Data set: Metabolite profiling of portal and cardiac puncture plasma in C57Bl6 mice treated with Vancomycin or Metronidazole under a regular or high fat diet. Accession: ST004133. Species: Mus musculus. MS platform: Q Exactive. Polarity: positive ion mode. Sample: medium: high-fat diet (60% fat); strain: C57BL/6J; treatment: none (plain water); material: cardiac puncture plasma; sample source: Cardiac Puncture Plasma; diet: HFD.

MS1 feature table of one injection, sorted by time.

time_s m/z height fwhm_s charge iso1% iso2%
115 257.137 8.8e5 5 - - -
115 408.365 8.3e5 2 1 32 -
115 394.350 7.8e5 2 1 27 -
115 345.142 5.5e5 2 - - -
115 212.090 5.0e5 4 - - -
115 97.064 4.6e5 2 - - -
115 191.106 4.3e5 3 - - -
115 336.323 4.3e5 2 - - -
115 359.121 4.1e5 2 - - -
115 181.121 4.0e5 3 - - -
115 299.145 3.9e5 2 - - -
115 226.106 3.5e5 5 - - -
115 344.130 3.2e5 2 - - -
115 494.225 3.2e5 3 - - -
115 331.172 2.9e5 3 - - -
115 183.137 2.7e5 2 - - -
115 101.023 2.2e5 1 - - -
115 448.230 2.1e5 3 - - -
115 526.215 2.1e5 3 - - -
115 378.171 2.0e5 2 - - -
115 615.427 2.2e6 2 1 43 6
115 253.118 1.7e6 2 1 14 -
115 137.059 1.5e6 2 - - -
115 234.132 1.3e6 2 - - -
115 380.334 1.0e6 2 1 27 -
115 139.075 1.0e6 4 - - -
115 177.090 7.7e5 6 - - -
115 280.173 7.4e5 2 - - -
115 784.658 7.2e5 2 1 54 -
115 462.264 5.7e5 2 - - -
115 438.376 5.7e5 2 - - -
115 708.445 5.5e5 3 - - -
115 242.145 5.3e5 6 - - -
115 256.225 5.0e5 2 - - -
115 127.075 4.8e5 6 - - -
115 386.140 4.0e5 2 - - -
115 306.189 4.0e5 3 - - -
115 540.231 3.7e5 2 - - -
115 363.308 3.6e5 2 - - -
115 215.163 3.4e5 2 - - -
115 175.147 2.9e5 2 - - -
115 175.086 2.5e5 2 - - -
115 405.126 2.5e5 1 - - -
115 512.236 2.5e5 2 - - -
115 472.225 2.3e5 2 - - -
115 756.626 2.3e5 2 - - -
115 205.106 2.2e5 5 - - -
115 317.111 2.2e5 2 - - -
115 235.152 2.1e5 2 - - -
115 468.386 2.0e5 2 - - -
115 229.106 2.0e5 3 - - -
115 639.901 1.8e5 3 - - -
116 263.147 1.9e6 3 - - -
116 243.121 1.9e6 5 - - -
116 755.552 1.8e6 2 1 48 14
116 244.189 1.7e6 3 1 20 -
116 289.162 1.5e6 2 1 19 -
116 402.085 1.3e6 2 1 16 -
116 559.170 1.1e6 2 1 29 -
116 198.075 9.2e5 2 - - -
116 389.151 9.0e5 2 1 20 55
116 668.453 8.5e5 3 1 42 -
116 209.116 8.3e5 7 - - -
116 700.566 8.1e5 2 1 45 -
116 424.360 6.3e5 2 - - -
116 230.101 5.1e5 2 - - -
116 452.391 5.0e5 2 - - -
116 436.230 3.6e5 2 - - -
116 198.111 3.6e5 2 - - -
116 496.270 3.5e5 2 - - -
116 313.116 3.1e5 2 - - -
116 783.583 2.9e5 1 - - -
116 782.642 2.6e5 2 - - -
116 219.158 2.4e5 2 - - -
116 482.402 2.4e5 2 - - -
116 252.142 2.4e5 2 - - -
116 182.080 2.3e5 2 - - -
116 198.148 2.3e5 2 - - -
116 558.240 2.1e5 3 - - -
116 389.131 2.0e5 3 - - -
116 316.246 1.9e5 2 - - -
116 531.307 1.7e5 2 - - -
116 76.272 1.6e6 2 - - -
116 153.090 1.6e6 9 1 11 -
116 226.179 1.3e6 3 1 19 -
116 76.271 9.8e5 2 - - -
116 377.168 8.1e5 2 - - -
116 211.168 6.9e5 2 - - -
116 738.528 6.4e5 2 1 54 -
116 167.069 6.4e5 6 - - -
116 193.158 5.8e5 2 - - -
116 342.064 5.5e5 2 - - -
116 76.384 5.1e5 2 - - -
116 183.077 3.9e5 2 - - -
116 344.093 3.3e5 2 - - -
116 190.143 2.8e5 2 - - -
116 167.046 2.8e5 2 - - -
116 466.407 2.7e5 2 - - -
116 249.132 2.7e5 2 - - -
116 242.173 2.6e5 3 - - -
116 377.131 2.5e5 2 - - -
116 283.142 2.5e5 2 - - -
116 300.287 2.5e5 2 - - -
116 76.383 2.5e5 2 - - -
116 716.560 2.1e5 2 - - -
116 358.109 2.0e5 2 - - -
116 331.126 1.8e5 3 - - -
116 766.556 1.8e5 2 - - -
116 361.136 9.5e5 3 1 23 -
116 172.169 7.9e5 2 - - -
116 152.070 5.7e5 5 - - -
116 232.042 5.6e5 2 - - -
116 242.210 5.6e5 3 - - -
116 167.106 5.2e5 7 - - -
116 302.230 5.2e5 2 - - -
116 154.085 4.6e5 3 - - -
116 394.219 4.3e5 2 - - -
116 244.225 3.2e5 2 - - -
116 426.318 3.2e5 2 - - -
116 212.163 3.1e5 2 - - -
116 230.173 3.1e5 2 - - -
116 363.152 3.1e5 2 - - -
116 150.091 3.0e5 2 - - -
116 132.101 2.9e5 3 - - -
116 256.189 2.9e5 2 - - -
116 197.152 2.9e5 2 - - -
116 216.158 2.5e5 3 - - -
116 115.075 2.2e5 4 - - -
116 709.448 2.1e5 2 - - -
116 121.100 1.8e5 3 - - -
116 172.132 1.7e5 3 - - -
116 247.053 1.7e5 2 - - -
117 163.132 1.8e6 4 - - -
117 246.058 1.4e6 2 1 10 -
117 258.058 1.1e6 3 - - -
117 347.219 8.1e5 3 1 26 -
117 71.085 7.4e5 3 - - -
117 173.116 7.2e5 9 - - -
117 287.194 5.2e5 3 - - -
117 181.025 5.1e5 3 - - -
117 288.215 5.1e5 2 - - -
117 198.051 4.3e5 2 - - -
117 269.184 3.9e5 5 - - -
117 216.194 3.6e5 2 - - -
117 265.080 3.4e5 3 - - -
117 149.095 2.5e5 3 - - -
117 244.124 2.5e5 3 - - -
117 84.080 2.4e5 2 - - -
117 278.158 2.4e5 3 - - -
117 264.150 2.3e5 2 - - -
117 346.145 2.3e5 3 - - -
117 328.318 2.2e5 2 - - -
117 230.046 2.1e5 2 - - -
117 107.070 2.0e5 4 - - -
117 319.126 1.9e5 4 - - -
117 204.075 1.8e5 3 - - -
117 261.131 4.1e5 4 - - -
117 131.106 3.9e5 5 - - -
117 111.020 3.8e5 3 - - -
117 274.199 3.5e5 4 - - -
117 728.162 3.2e5 3 1 48 -
117 646.144 2.4e5 2 - - -
117 696.136 1.9e5 4 - - -
117 224.184 3.9e5 5 - - -
117 105.090 3.0e5 4 - - -
117 207.158 2.5e6 5 - - -
118 262.178 3.9e5 5 1 24 -
118 131.533 3.9e5 5 - - -
118 283.173 3.7e5 9 - - -
118 647.152 3.0e5 5 1 50 -
118 73.064 2.4e5 5 - - -
118 132.530 2.1e5 2 - - -
118 131.117 1.9e5 4 - - -
118 158.026 1.2e6 5 - - -
118 682.121 6.9e5 3 1 70 29
118 304.297 4.9e5 6 - - -
118 219.021 4.6e5 4 - - -
118 200.091 1.9e5 7 - - -
118 130.049 2.8e5 5 - - -
118 463.853 2.2e5 3 - - -
118 170.117 1.8e5 5 - - -
118 83.060 1.0e6 4 - - -
118 286.210 5.2e5 5 1 20 -
118 87.080 3.4e5 4 - - -
118 332.329 3.0e5 5 1 29 -
118 344.225 3.0e5 15 - - -
118 208.161 2.9e5 5 - - -
118 130.158 1.7e5 6 - - -
119 232.074 2.4e6 7 1 12 -
119 244.062 1.1e6 4 1 11 -
119 190.085 7.3e5 5 - - -
119 300.199 6.0e5 16 - - -
119 79.021 5.2e5 27 - - -
119 140.999 4.2e5 7 - - -
119 140.106 4.2e5 11 - - -
119 189.063 1.8e5 4 - - -
119 145.060 2.5e5 4 - - -
119 182.019 2.3e5 4 - - -
119 461.855 2.1e5 4 - - -
119 552.057 1.7e5 2 - - -
119 274.076 1.3e6 8 1 9 -
119 206.065 3.9e5 5 - - -
119 250.054 3.0e5 5 - - -
120 232.068 4.1e5 6 - - -
120 174.050 3.9e5 11 - - -
120 89.059 2.2e5 10 - - -
121 713.060 1.5e6 10 1 10 79
121 444.054 7.3e5 9 1 10 -
121 177.042 3.9e5 10 - - -
121 393.047 3.2e5 9 - - -
121 450.045 2.1e5 9 - - -
121 495.060 1.7e5 7 - - -
121 338.047 1.2e6 10 - - -
121 711.063 1.2e6 9 1 11 -
121 336.050 6.5e5 10 - - -
121 717.055 6.3e5 10 - - -
121 499.054 5.6e5 9 - - -
121 448.048 5.2e5 9 - - -
121 497.057 4.9e5 9 - - -
121 501.051 4.6e5 8 - - -
121 285.045 4.5e5 9 - - -
121 342.042 4.1e5 10 - - -
121 287.042 3.2e5 7 - - -
121 283.048 3.1e5 6 - - -
121 196.125 3.0e5 17 - - -
121 442.056 3.0e5 9 - - -
121 719.051 2.8e5 9 - - -
121 133.085 2.0e5 15 - - -
121 340.045 1.0e6 9 - - -
121 446.051 8.3e5 10 - - -
121 709.066 6.4e5 9 - - -
121 179.039 3.9e5 8 - - -
121 391.051 3.4e5 9 - - -
121 503.048 2.1e5 9 - - -
121 86.096 2.1e5 9 - - -
122 232.153 1.0e6 7 - - -
122 256.174 5.6e5 19 - - -
122 350.251 2.3e5 9 - - -
123 74.096 2.5e6 10 - - -
123 102.127 5.7e5 12 - - -
123 184.985 3.0e5 9 - - -
123 130.060 5.1e5 16 - - -
124 318.225 1.7e5 8 - - -
124 478.194 1.9e5 8 - - -
125 369.349 1.3e6 15 1 28 -
125 460.266 2.0e5 11 - - -
129 85.039 2.3e5 17 - - -
131 250.986 3.1e5 17 - - -
132 624.442 1.7e5 5 - - -
133 269.173 3.8e5 11 - - -
134 225.998 8.3e5 6 - - -
134 333.188 3.5e5 6 1 18 -
135 271.152 1.8e6 6 1 17 -
135 289.162 4.5e5 7 - - -
135 253.142 2.7e5 7 - - -
135 206.101 2.2e5 22 - - -
135 306.189 2.0e5 9 - - -
136 144.981 7.7e5 1 - - -
136 146.979 4.9e5 1 - - -
137 158.153 1.7e5 8 - - -
137 313.160 1.5e6 4 1 17 -
137 336.235 1.1e6 5 1 18 -
137 372.125 8.5e5 7 1 20 -
137 112.075 2.0e5 10 - - -
137 253.118 4.1e5 5 - - -
137 371.121 2.9e5 5 - - -
137 195.075 2.6e5 8 - - -
138 203.090 2.3e6 6 1 11 -
138 220.117 1.8e6 9 1 13 -
138 149.059 3.9e5 3 - - -
138 380.334 3.1e5 3 1 32 -
138 163.074 2.5e5 3 - - -
138 151.075 2.5e6 3 1 11 -
138 155.069 1.4e6 2 1 9 -
138 299.144 3.5e5 3 - - -
138 373.137 3.4e5 2 1 28 -
138 241.142 2.8e6 3 1 13 -
138 173.080 2.0e6 2 1 8 5
138 277.162 1.5e6 2 1 14 -
138 234.132 1.2e6 3 1 12 -
138 137.059 1.1e6 2 1 8 -
138 315.131 8.8e5 4 1 21 -
138 188.099 8.6e5 3 - - -
138 172.169 5.2e5 2 - - -
138 141.054 4.5e5 2 - - -
138 181.085 2.9e5 4 - - -
138 150.091 2.7e5 2 - - -
138 127.075 2.6e5 3 - - -
138 135.080 2.3e5 4 - - -
138 489.206 2.0e5 3 - - -
138 441.245 1.9e5 2 - - -
138 494.225 1.8e5 2 - - -
139 123.080 2.6e6 4 1 8 -
139 211.168 1.5e6 2 1 13 -
139 173.116 1.4e6 2 1 9 -
139 141.090 1.3e6 6 1 9 -
139 193.158 1.1e6 2 1 16 -
139 159.064 1.1e6 2 1 7 -
139 155.106 1.0e6 3 1 11 -
139 225.111 9.2e5 3 1 14 19
139 256.225 6.8e5 2 1 16 -
139 540.231 5.5e5 2 1 29 -
139 261.131 5.3e5 3 - - -
139 175.147 5.1e5 2 - - -
139 137.095 5.0e5 3 - - -
139 105.090 4.6e5 3 - - -
139 95.085 4.5e5 4 - - -
139 258.205 3.5e5 2 - - -
139 209.116 3.4e5 6 - - -
139 113.059 3.3e5 4 - - -
139 190.143 3.2e5 2 - - -
139 152.070 3.0e5 4 - - -
139 391.147 2.4e5 5 - - -
139 526.215 2.1e5 3 - - -
139 250.176 2.1e5 2 - - -
139 363.152 2.1e5 3 - - -
139 496.205 1.9e5 3 - - -
139 105.069 1.9e5 4 - - -
139 119.085 1.9e5 3 - - -
139 109.101 1.9e5 2 - - -
139 347.157 1.9e5 3 - - -
139 109.064 1.8e5 2 - - -
139 544.226 1.7e5 2 - - -
139 285.129 1.4e6 3 1 13 -
139 559.170 1.1e6 2 1 29 8
139 273.252 8.5e5 2 1 15 -
139 166.085 8.4e5 2 1 11 -
139 377.168 6.5e5 3 1 21 -
139 242.210 5.6e5 6 - - -
139 197.153 4.9e5 2 - - -
139 87.080 4.5e5 3 - - -
139 179.142 4.2e5 2 - - -
139 265.080 3.6e5 2 - - -
139 452.391 3.5e5 3 - - -
139 345.142 3.2e5 3 - - -
139 81.069 2.9e5 4 - - -
139 154.085 2.5e5 3 - - -
139 211.132 2.5e5 7 - - -
139 343.162 2.4e5 2 1 19 -
139 278.158 2.4e5 2 - - -
139 161.132 2.0e5 2 - - -
139 326.303 2.0e5 2 - - -
139 328.318 2.0e5 2 - - -
139 116.106 1.9e5 3 - - -
139 73.064 3.9e5 2 - - -
139 300.287 2.8e5 2 - - -
139 191.127 2.6e5 2 - - -
139 363.217 2.0e5 4 - - -
139 178.085 2.0e5 2 - - -
139 358.109 1.8e5 1 - - -
139 226.179 2.8e6 2 1 15 9
139 153.090 1.2e6 3 1 10 -
139 224.184 8.0e5 3 1 10 -
139 346.145 3.8e5 2 - - -
139 200.163 3.3e5 2 - - -
139 512.236 2.2e5 3 - - -
139 466.407 2.1e5 2 - - -
139 185.030 1.7e5 10 - - -
140 248.147 1.4e6 7 - - -
140 246.058 8.4e5 2 1 13 -
140 131.106 6.3e5 3 - - -
140 438.376 3.7e5 3 1 39 -
140 189.063 2.4e5 4 - - -
140 149.095 2.2e5 5 - - -
140 218.153 2.1e5 2 - - -
140 252.215 1.7e5 3 - - -
140 615.427 2.7e6 3 1 37 -
140 195.101 1.9e6 5 1 12 -
140 177.090 1.4e6 5 1 11 -
140 308.204 8.4e5 5 - - -
140 230.174 6.6e5 3 1 23 -
140 212.163 6.3e5 3 1 14 -
140 232.068 6.2e5 4 - - -
140 217.161 3.5e5 4 - - -
140 224.090 3.1e5 4 - - -
140 145.060 2.6e5 3 - - -
140 279.091 2.5e5 2 - - -
140 289.246 2.1e5 2 - - -
140 159.101 1.9e5 5 - - -
140 253.103 1.8e5 4 - - -
140 370.059 2.4e5 3 - - -
140 276.179 1.0e6 6 1 15 -
140 253.052 5.9e5 3 - - -
140 424.360 4.6e5 4 1 30 -
140 171.050 2.7e5 7 - - -
141 244.225 4.2e5 2 - - -
141 617.434 2.0e5 3 - - -
141 210.111 2.0e5 5 - - -
141 182.019 1.9e5 3 - - -
141 190.069 1.8e5 4 - - -
141 276.128 1.8e5 4 - - -
141 139.075 6.8e5 4 1 10 -
141 186.148 3.8e5 5 - - -
141 274.076 2.2e6 6 1 8 -
141 342.064 9.0e5 4 1 11 -
141 128.045 5.2e5 7 - - -
142 191.106 4.8e5 4 1 13 -
142 198.148 4.7e5 4 1 14 -
142 216.158 5.0e5 5 - - -
143 173.070 4.5e5 3 1 10 -
